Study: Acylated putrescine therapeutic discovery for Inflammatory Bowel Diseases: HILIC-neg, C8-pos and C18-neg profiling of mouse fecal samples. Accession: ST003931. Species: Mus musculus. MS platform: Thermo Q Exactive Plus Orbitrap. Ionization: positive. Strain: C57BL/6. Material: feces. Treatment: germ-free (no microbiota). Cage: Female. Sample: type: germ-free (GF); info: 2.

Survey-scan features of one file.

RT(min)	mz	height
11.65	982.276	4.6e5
11.65	381.351	4.3e5
11.65	431.351	3.2e5
11.66	690.618	6.5e5
11.66	981.277	5.0e5
11.66	658.648	3.4e5
11.66	983.274	3.0e5
11.67	836.769	1.4e6
11.67	678.617	8.1e5
11.67	865.726	3.3e5
11.67	927.739	8.0e5
11.67	704.633	4.7e5
11.69	601.518	5.2e5
11.69	940.807	3.8e5
11.69	939.811	3.3e5
11.70	453.368	3.1e5
11.70	224.694	3.0e5
11.71	881.758	1.4e6
11.71	965.708	7.6e5
11.71	921.715	6.1e5
11.71	1033.698	3.5e5
11.74	810.753	1.6e6
11.74	856.734	7.8e5
11.74	551.503	7.6e5
11.74	576.506	5.8e5
11.74	915.693	5.7e5
11.75	983.682	4.2e5
11.76	575.503	1.1e6
11.77	869.698	1.8e6
11.77	258.206	9.6e5
11.77	891.740	5.8e5
11.77	227.183	3.8e5
11.79	929.754	8.6e5
11.79	892.744	4.8e5
11.79	938.816	3.2e5
11.80	671.573	1.0e6
11.80	680.633	5.2e5
11.81	948.800	1.5e6
11.82	316.321	1.4e6
11.82	836.769	1.4e6
11.82	289.293	8.7e5
11.84	941.709	9.6e5
11.84	601.518	9.1e5
11.84	577.519	6.3e5
11.84	1009.698	4.6e5
11.84	947.730	4.1e5
11.84	875.673	3.8e5
11.84	857.758	1.1e6
11.84	875.860	5.3e5
11.84	875.903	3.7e5
11.86	962.264	3.3e5
11.87	718.649	3.4e5
11.88	279.159	4.6e5
11.89	397.383	5.2e5
11.90	395.367	1.9e6
11.90	551.502	1.4e6
11.90	697.588	1.1e6
11.90	845.700	5.8e5
11.90	929.752	4.8e5
11.90	710.679	3.1e5
11.90	867.738	3.4e5
11.92	950.813	9.3e5
11.92	967.723	7.4e5
11.92	884.779	5.6e5
11.92	603.533	3.6e5
11.92	602.521	3.1e5
11.94	883.775	1.1e6
11.94	1035.711	3.2e5
11.95	711.603	6.4e5
11.95	901.878	4.3e5
11.98	578.521	4.0e5
11.98	900.873	3.1e5
11.99	577.518	9.1e5
11.99	686.592	8.6e5
11.99	917.709	4.7e5
12.00	896.767	3.4e5
12.01	685.588	1.4e6
12.01	329.005	3.2e5
12.02	871.714	1.1e6
12.02	893.756	8.3e5
12.02	858.750	4.5e5
12.02	940.831	7.3e5
12.02	697.589	5.9e5
12.03	976.832	3.0e5
12.06	838.785	1.4e6
12.07	943.727	5.0e5
12.07	877.875	3.5e5
12.08	898.733	1.2e6
12.09	327.008	3.2e5
12.09	668.634	9.9e5
12.10	897.729	1.9e6
12.10	369.351	1.4e6
12.10	673.589	4.9e5
12.11	669.637	5.1e5
12.11	919.772	3.3e5
12.13	768.722	1.0e6
12.14	725.620	1.2e6
12.14	952.831	7.2e5
12.14	869.756	3.5e5
12.14	734.680	5.3e5
12.15	1054.297	3.5e5
12.17	399.389	5.2e5
12.17	761.576	3.3e5
12.17	885.790	3.9e5
12.17	919.840	3.3e5
12.19	682.649	1.8e6
12.19	923.745	1.7e6
12.19	603.534	6.2e5
12.23	868.823	4.6e5
12.24	859.763	1.0e6
12.25	867.819	1.3e6
12.25	942.847	1.1e6
12.25	895.772	8.4e5
12.25	873.731	7.1e5
12.25	713.620	5.8e5
12.27	943.851	7.4e5
12.27	949.759	4.9e5
12.28	383.367	1.8e6
12.28	687.605	9.7e5
12.32	431.352	8.7e5
12.32	831.722	1.7e6
12.32	842.774	3.2e5
12.33	853.704	9.1e5
12.33	899.746	1.2e6
12.35	954.848	7.8e5
12.35	921.788	5.7e5
12.35	959.803	3.2e5
12.38	710.680	9.4e5
12.38	679.639	5.2e5
12.39	399.399	6.2e5
12.39	675.605	1.2e6
12.40	670.649	9.1e5
12.42	925.761	1.1e6
12.45	423.398	1.7e6
12.47	727.636	4.7e5
12.47	722.681	4.5e5
12.50	897.788	3.4e5
12.51	951.777	4.9e5
12.51	548.504	3.8e5
12.51	689.621	3.2e5
12.51	684.665	3.0e5
12.52	944.863	7.3e5
12.53	228.933	3.9e5
12.53	296.920	3.2e5
12.59	894.848	6.2e5
12.59	901.762	3.5e5
12.60	882.839	9.8e5
12.60	923.804	3.7e5
12.61	958.871	3.1e5
12.63	961.820	6.6e5
12.64	956.864	1.2e6
12.64	677.621	3.9e5
12.67	920.861	1.2e6
12.67	925.813	4.6e5
12.68	927.778	3.9e5
12.68	982.880	3.1e5
12.72	399.398	3.1e5
12.73	703.636	7.7e5
12.73	698.681	5.7e5
12.80	937.819	1.3e6
12.82	922.874	9.0e5
12.82	927.829	5.1e5
12.84	397.382	4.6e5
12.91	958.880	9.5e5
12.92	963.835	6.2e5
12.92	408.308	6.8e5
12.97	913.820	4.4e5
12.97	908.864	7.5e5
13.03	989.851	4.1e5
13.03	409.383	3.1e5
13.04	984.895	5.6e5
13.09	934.879	4.1e5
13.17	296.219	1.3e6
13.21	306.276	7.1e5
13.21	966.854	3.2e5
13.22	960.895	6.8e5
13.23	965.850	4.6e5
13.27	278.245	4.4e5
13.33	332.948	3.1e5
13.34	986.911	4.1e5
13.36	288.922	1.1e6
13.36	993.875	7.9e5
13.38	988.920	1.2e6
13.46	238.067	5.0e5
13.51	409.383	4.5e5
13.51	417.368	4.7e5
13.52	282.905	1.5e6
13.55	995.891	8.8e5
13.56	990.936	1.3e6
13.56	344.875	3.6e5
13.57	369.384	1.8e6
13.57	418.880	4.9e5
13.57	326.931	3.8e5
13.59	280.188	3.1e5
13.62	220.934	8.1e5
13.65	243.214	8.9e5
13.67	298.042	5.7e5
13.67	350.892	7.9e5
13.68	237.075	1.1e6
13.70	361.327	7.3e5
13.70	246.944	5.6e5
13.70	412.863	3.4e5
13.73	264.960	3.0e5
13.80	449.154	3.6e5
13.85	222.994	5.3e5
14.13	266.172	4.0e5
14.16	409.382	5.4e5
14.30	1056.983	1.4e6
14.35	1061.938	3.5e5
14.40	282.905	4.3e5
14.40	228.933	4.1e5
14.43	296.920	3.0e5
